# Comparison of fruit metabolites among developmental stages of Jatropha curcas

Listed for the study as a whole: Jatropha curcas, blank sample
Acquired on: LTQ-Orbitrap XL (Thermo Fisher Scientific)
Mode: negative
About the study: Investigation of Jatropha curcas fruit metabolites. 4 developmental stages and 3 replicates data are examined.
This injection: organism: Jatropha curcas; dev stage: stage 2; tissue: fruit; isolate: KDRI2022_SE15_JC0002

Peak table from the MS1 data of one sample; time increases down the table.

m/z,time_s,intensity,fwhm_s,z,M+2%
366.867,329,1.0e5,9,-,-
342.983,331,1.0e6,9,-,-
968.571,331,9.4e5,9,1,81
333.059,331,9.3e5,7,-,-
426.944,331,8.6e5,7,-,-
241.012,331,6.4e5,7,-,-
565.047,331,6.3e5,7,-,-
510.906,331,5.2e5,9,-,-
632.822,331,4.6e5,7,-,-
716.784,331,4.2e5,7,-,-
675.706,331,3.8e5,9,1,-
1136.493,331,3.7e5,9,1,100
616.753,331,3.6e5,9,-,-
594.867,331,3.5e5,9,-,-
843.629,331,3.5e5,7,-,-
800.745,331,3.4e5,7,-,-
927.589,331,3.2e5,7,1,-
884.706,331,3.0e5,7,-,-
804.642,331,3.0e5,9,-,-
888.606,331,2.8e5,10,-,-
720.683,331,2.7e5,9,-,-
968.667,331,2.5e5,7,-,-
972.567,331,2.4e5,7,-,-
196.947,331,2.3e5,10,-,-
1056.531,331,2.3e5,7,-,-
1011.551,331,2.1e5,7,1,-
603.003,331,2.0e5,7,-,-
1052.628,331,2.0e5,7,-,-
718.781,331,2.0e5,7,-,-
500.981,331,2.0e5,7,-,-
417.020,331,1.9e5,7,-,-
868.636,331,1.8e5,9,-,-
926.590,331,1.6e5,7,-,-
759.716,331,1.6e5,7,-,-
952.597,331,1.6e5,9,-,-
1140.493,331,1.5e5,7,-,-
1136.591,331,1.5e5,7,-,-
802.743,331,1.5e5,7,-,-
970.664,331,1.5e5,7,-,-
886.704,331,1.5e5,7,-,-
300.878,331,1.4e5,10,-,-
516.024,331,1.3e5,12,-,-
512.904,331,1.3e5,9,-,-
786.673,331,1.2e5,7,-,-
801.696,331,1.2e5,7,-,-
634.820,331,1.2e5,7,-,-
1306.414,331,1.2e5,7,-,-
751.681,331,1.2e5,7,-,-
954.595,331,1.2e5,7,-,-
1264.432,331,1.1e5,7,-,-
717.190,331,1.1e5,7,-,-
428.943,331,1.0e5,7,-,-
1052.532,333,6.2e5,10,1,95
674.707,333,4.5e5,9,-,-
758.668,333,3.7e5,7,-,-
844.628,333,3.5e5,7,-,-
302.135,333,3.5e5,14,1,-
760.667,333,3.4e5,9,-,-
759.667,333,3.2e5,9,-,-
340.091,333,3.0e5,9,-,-
324.973,333,2.9e5,9,-,-
468.800,333,2.8e5,10,-,-
636.722,333,2.7e5,10,-,-
1222.452,333,2.7e5,7,-,-
842.630,333,2.5e5,7,-,-
552.761,333,2.5e5,9,-,-
545.969,333,2.1e5,7,-,-
424.052,333,2.1e5,10,-,-
629.931,333,2.0e5,7,-,-
384.839,333,1.8e5,10,-,-
713.892,333,1.5e5,7,-,-
684.698,334,4.2e5,7,-,-
892.576,334,4.1e5,5,-,-
1060.497,334,3.4e5,7,-,-
1142.454,334,2.2e5,10,-,-
762.650,334,2.2e5,5,-,-
1062.497,334,1.5e5,5,-,-
1015.529,334,1.5e5,10,-,-
889.589,334,1.4e5,10,-,-
931.571,334,1.2e5,9,-,-
350.851,336,8.9e5,7,-,-
434.812,336,8.9e5,7,-,-
266.890,336,6.3e5,7,-,-
518.773,336,5.9e5,7,-,-
808.616,336,5.4e5,7,-,-
386.809,336,5.2e5,7,-,-
302.848,336,3.8e5,7,-,-
128.961,336,2.6e5,10,-,-
536.757,338,8.8e5,7,-,-
402.823,338,6.0e5,7,-,-
318.861,338,4.5e5,7,-,-
182.929,338,4.5e5,9,-,-
912.560,338,1.4e5,7,-,-
438.068,338,1.2e5,7,-,-
738.677,339,6.4e5,5,-,-
506.765,339,2.5e5,5,-,-
370.833,339,2.4e5,5,-,-
468.809,339,2.4e5,7,-,-
234.900,339,1.9e5,7,-,-
740.673,339,1.7e5,7,-,-
632.859,339,1.5e5,5,-,-
309.022,339,1.5e5,7,-,-
316.854,339,1.3e5,10,-,-
530.887,339,1.2e5,7,-,-
536.044,339,1.0e5,7,-,-
662.765,341,9.8e5,7,-,-
700.721,341,8.4e5,7,-,-
176.936,341,7.2e5,13,-,-
360.994,341,7.2e5,7,-,-
624.809,341,5.1e5,5,-,-
316.939,341,3.1e5,8,-,-
836.653,341,2.8e5,5,-,-
232.893,341,2.8e5,10,-,-
488.876,341,2.4e5,5,-,-
400.112,341,2.3e5,10,-,-
332.877,341,2.3e5,7,-,-
318.936,341,2.2e5,7,-,-
306.835,341,1.9e5,7,-,-
590.908,341,1.7e5,7,-,-
684.831,341,1.7e5,7,-,-
604.741,341,1.7e5,7,-,-
430.854,341,1.6e5,10,-,-
196.951,341,1.5e5,15,-,-
628.864,341,1.3e5,8,-,-
502.892,341,1.2e5,7,-,-
404.916,341,1.2e5,7,-,-
664.762,341,1.2e5,7,-,-
498.089,341,1.2e5,8,-,-
118.931,341,1.2e5,8,-,-
726.841,341,1.0e5,7,-,-
356.999,343,9.6e5,11,-,-
171.006,343,9.5e5,8,-,-
333.059,343,8.8e5,8,-,-
548.898,343,8.7e5,7,1,14
202.012,343,8.4e5,7,-,-
268.983,343,7.2e5,7,-,-
194.937,343,6.0e5,15,-,-
646.875,343,5.7e5,7,-,-
284.098,343,5.7e5,7,-,-
170.902,343,5.6e5,8,-,-
615.117,343,3.6e5,10,1,-
104.035,343,3.4e5,7,-,-
486.898,343,3.2e5,5,-,-
454.976,343,2.9e5,13,-,-
268.879,343,2.9e5,8,-,-
399.025,343,2.7e5,10,-,-
162.954,343,2.4e5,20,-,-
492.931,343,2.3e5,10,-,-
338.988,343,2.2e5,11,-,-
401.022,343,1.9e5,8,-,-
366.960,343,1.8e5,7,-,-
517.140,343,1.4e5,13,-,-
298.994,343,1.4e5,6,-,-
713.094,343,1.3e5,7,-,-
544.055,343,1.2e5,8,-,-
294.927,343,1.2e5,7,-,-
510.942,345,7.8e5,8,-,-
351.070,345,5.4e5,6,-,-
421.075,345,5.2e5,8,1,-
246.038,345,3.7e5,6,-,-
593.029,345,3.5e5,8,-,-
241.012,345,3.4e5,8,-,-
284.029,345,3.2e5,8,-,-
317.055,345,2.7e5,10,-,-
575.018,345,2.6e5,8,-,-
229.023,345,2.4e5,6,-,-
323.038,345,2.3e5,8,-,-
184.986,345,2.1e5,8,-,-
606.073,345,2.1e5,15,-,-
207.060,345,2.1e5,12,-,-
300.049,345,2.0e5,8,-,-
172.899,345,2.0e5,8,-,-
186.052,345,1.9e5,5,-,-
385.062,345,1.9e5,10,-,-
162.041,345,1.8e5,8,-,-
394.955,345,1.6e5,14,-,-
328.125,345,1.6e5,6,-,-
231.027,345,1.3e5,6,-,-
382.006,345,1.1e5,6,-,-
273.038,345,1.1e5,6,-,-
672.995,345,1.0e5,10,-,-
288.965,346,5.9e5,8,-,-
290.962,346,3.8e5,8,-,-
108.902,346,2.5e5,8,-,-
254.939,346,1.8e5,13,-,-
132.032,346,1.6e5,6,-,-
110.899,346,1.5e5,6,-,-
256.936,346,1.4e5,11,-,-
148.062,346,1.4e5,6,-,-
214.049,346,1.4e5,5,-,-
312.025,346,1.4e5,8,-,-
384.079,346,1.2e5,15,-,-
531.028,346,1.1e5,10,-,-
409.075,346,1.1e5,11,-,-
267.963,348,9.8e5,8,-,-
401.000,348,4.4e5,6,-,-
205.963,348,3.5e5,8,-,-
303.023,348,2.9e5,8,-,-
392.059,348,2.5e5,8,-,-
448.026,348,2.1e5,6,-,-
501.872,348,1.9e5,8,-,-
274.937,348,1.7e5,10,-,-
403.895,348,1.6e5,6,-,-
304.044,348,1.5e5,11,-,-
115.004,348,1.5e5,8,-,-
386.026,348,1.2e5,5,-,-
132.027,348,1.1e5,6,-,-
402.994,348,1.1e5,13,-,-
303.940,348,1.1e5,8,-,-
129.019,349,7.6e5,13,1,-
265.067,349,6.1e5,6,-,-
565.047,349,4.8e5,13,-,-
463.916,349,4.1e5,8,-,-
363.044,349,2.3e5,6,-,-
474.146,349,1.9e5,11,-,-
498.977,349,1.9e5,6,-,-
378.971,349,1.9e5,8,-,-
425.106,349,1.3e5,15,-,-
372.914,349,1.2e5,8,-,-
132.946,351,9.5e5,13,-,-
288.996,351,6.8e5,10,1,-
306.939,351,4.2e5,7,-,-
419.067,351,3.4e5,10,1,-
341.015,351,3.0e5,7,-,-
537.062,351,2.9e5,15,-,-
244.022,351,2.8e5,10,-,-
134.943,351,2.6e5,13,-,-
357.958,351,2.4e5,8,-,-
343.020,351,1.8e5,8,-,-
342.067,351,1.6e5,8,-,-
483.922,351,1.3e5,7,-,-
147.030,353,1.0e6,15,1,-
235.057,353,8.7e5,7,-,-
222.025,353,8.2e5,7,-,-
453.064,353,8.1e5,8,1,-
208.962,353,6.5e5,7,-,-
224.921,353,4.7e5,7,-,-
183.036,353,4.4e5,8,-,-
367.064,353,3.0e5,7,-,-
259.981,353,2.7e5,8,-,-
357.103,353,2.1e5,10,-,-
281.015,353,1.9e5,8,-,-
551.041,353,1.9e5,5,-,-
385.945,353,1.7e5,8,-,-
404.983,353,1.7e5,8,-,-
401.057,353,1.5e5,10,-,-
763.190,353,1.4e5,8,-,-
291.012,353,1.3e5,8,-,-
386.973,353,1.2e5,7,-,-
455.080,353,1.1e5,7,-,-
178.983,354,1.0e6,7,-,-
110.985,354,9.5e5,10,-,-
216.939,354,8.2e5,7,-,-
200.980,354,6.5e5,7,-,-
445.083,354,6.4e5,7,-,-
299.025,354,6.3e5,8,-,-
359.083,354,5.0e5,7,-,-
231.895,354,3.8e5,10,-,-
391.064,354,3.2e5,7,-,-
305.064,354,3.0e5,10,-,-
162.920,354,2.7e5,7,-,-
283.030,354,2.5e5,7,-,-
257.054,354,2.3e5,8,-,-
438.097,354,2.2e5,7,-,-
156.991,354,2.1e5,8,-,-
134.993,354,1.6e5,8,-,-
601.138,354,1.3e5,13,-,-
202.941,354,1.2e5,10,-,-
342.984,354,1.1e5,7,-,-
371.083,356,9.3e5,16,-,-
290.064,356,5.1e5,7,-,-
230.061,356,4.1e5,5,-,-
408.127,356,3.9e5,5,-,-
402.125,356,3.5e5,8,-,-
236.046,356,3.2e5,8,-,-
329.072,356,3.2e5,7,-,-
517.140,356,2.8e5,8,1,-
275.053,356,2.0e5,8,-,-
478.109,356,1.9e5,5,-,-
539.137,356,1.2e5,8,-,-
548.182,356,1.2e5,5,-,-
174.046,358,6.9e5,7,-,-
356.106,358,6.9e5,7,-,-
416.109,358,4.8e5,7,-,-
176.043,358,4.4e5,7,-,-
457.096,358,3.7e5,16,-,-
338.156,358,3.3e5,7,-,-
215.039,358,1.9e5,10,-,-
364.138,358,1.7e5,6,-,-
215.027,358,1.7e5,23,-,-
471.111,358,1.6e5,13,-,-
118.051,358,1.6e5,10,-,-
269.039,358,1.3e5,18,-,-
246.065,358,1.1e5,10,-,-
418.106,358,1.0e5,7,-,-
215.036,359,5.0e5,11,-,-
418.156,359,3.5e5,10,-,-
298.114,359,2.1e5,10,-,-
339.140,359,2.1e5,6,-,-
430.156,359,1.1e5,8,-,-
215.029,361,3.5e5,6,-,-
285.046,361,2.9e5,13,-,-
215.037,361,2.2e5,6,-,-
426.138,361,1.7e5,10,-,-
492.193,361,1.4e5,8,-,-
225.074,361,1.3e5,22,-,-
246.075,361,1.3e5,10,-,-
269.061,361,1.2e5,9,-,-
225.046,361,1.0e5,9,-,-
764.745,362,2.0e5,11,2,-
102.056,362,1.2e5,9,-,-
225.078,362,1.1e5,11,-,-
764.243,364,4.6e5,11,1,-
674.211,364,3.3e5,9,2,-
258.982,364,2.2e5,13,-,-
269.041,364,2.0e5,11,-,-
260.980,364,1.9e5,14,-,-
225.072,364,1.6e5,19,-,-
225.049,364,1.4e5,24,-,-
539.182,364,1.3e5,11,-,-
581.212,364,1.0e5,14,-,-
225.043,364,1.0e5,11,-,-
225.054,366,3.1e5,14,-,-
225.070,366,2.5e5,18,-,-
225.069,366,2.2e5,19,-,-
225.053,366,2.1e5,9,-,-
498.134,366,1.8e5,14,2,-
225.051,366,1.8e5,24,-,-
269.063,366,1.0e5,13,-,-
415.145,367,5.8e5,8,1,-
451.122,367,5.0e5,9,1,31
225.067,367,3.4e5,21,1,20
654.245,367,3.0e5,9,1,-
588.166,367,2.1e5,13,-,-
225.075,367,2.0e5,10,-,-
225.047,367,1.7e5,13,-,-
562.198,367,1.7e5,9,-,-
513.122,369,6.0e5,8,1,-
255.072,369,5.4e5,14,-,-
299.062,369,4.1e5,23,1,-
580.209,369,3.6e5,14,-,-
373.098,369,2.7e5,27,-,-
488.162,369,2.5e5,16,1,-
419.140,369,2.4e5,10,-,-
364.125,369,2.2e5,11,-,-
589.102,369,1.7e5,11,-,-
179.052,369,1.6e5,8,-,-
371.119,369,1.4e5,8,-,-
444.172,369,1.3e5,6,-,-
239.077,370,9.5e5,11,1,-
225.057,370,8.7e5,13,-,-
131.035,370,5.9e5,21,-,-
653.214,370,3.5e5,10,1,-
803.266,370,3.4e5,10,1,-
172.949,370,2.8e5,10,-,-
179.060,370,2.3e5,24,-,-
321.963,370,1.9e5,19,-,-
342.140,370,1.6e5,8,-,-
237.057,370,1.2e5,10,-,-
348.102,372,5.7e5,23,1,-
149.046,372,5.6e5,26,-,-
515.065,372,3.0e5,15,1,-
207.060,372,2.9e5,19,-,-
403.019,372,2.3e5,13,-,-
365.085,372,1.2e5,10,-,-
619.149,372,1.1e5,13,-,-
487.178,372,1.1e5,18,-,-
185.022,372,1.1e5,10,-,-
589.161,374,9.1e5,11,1,-
209.067,374,5.3e5,15,-,-
618.224,374,4.4e5,8,1,-
537.166,374,3.1e5,21,-,-
567.177,374,2.7e5,11,-,-
581.192,374,1.8e5,10,-,-
253.056,374,1.4e5,29,-,-
453.101,374,1.2e5,21,-,-
473.151,374,1.1e5,8,-,-
579.162,374,1.1e5,10,2,-
312.130,375,8.1e5,10,1,-
331.088,375,4.6e5,8,-,-
412.145,375,3.9e5,10,1,-
582.143,375,3.9e5,10,1,-
130.051,375,3.1e5,10,-,-
225.057,375,2.7e5,13,-,-
425.080,375,2.4e5,10,-,-
706.240,375,2.3e5,11,-,-
924.258,375,2.2e5,10,1,-
132.067,375,2.2e5,11,-,-
475.130,375,2.0e5,10,-,-
263.077,375,1.7e5,11,-,-
233.078,375,1.6e5,8,-,-
420.091,375,1.6e5,10,-,-
158.082,375,1.4e5,8,-,-
355.110,375,1.3e5,8,-,-
179.061,375,1.3e5,23,-,-
207.015,375,1.2e5,10,-,-
323.098,375,1.2e5,10,-,-
165.044,375,1.1e5,8,-,-
442.156,375,1.0e5,8,-,-
886.303,377,1.0e6,12,1,10
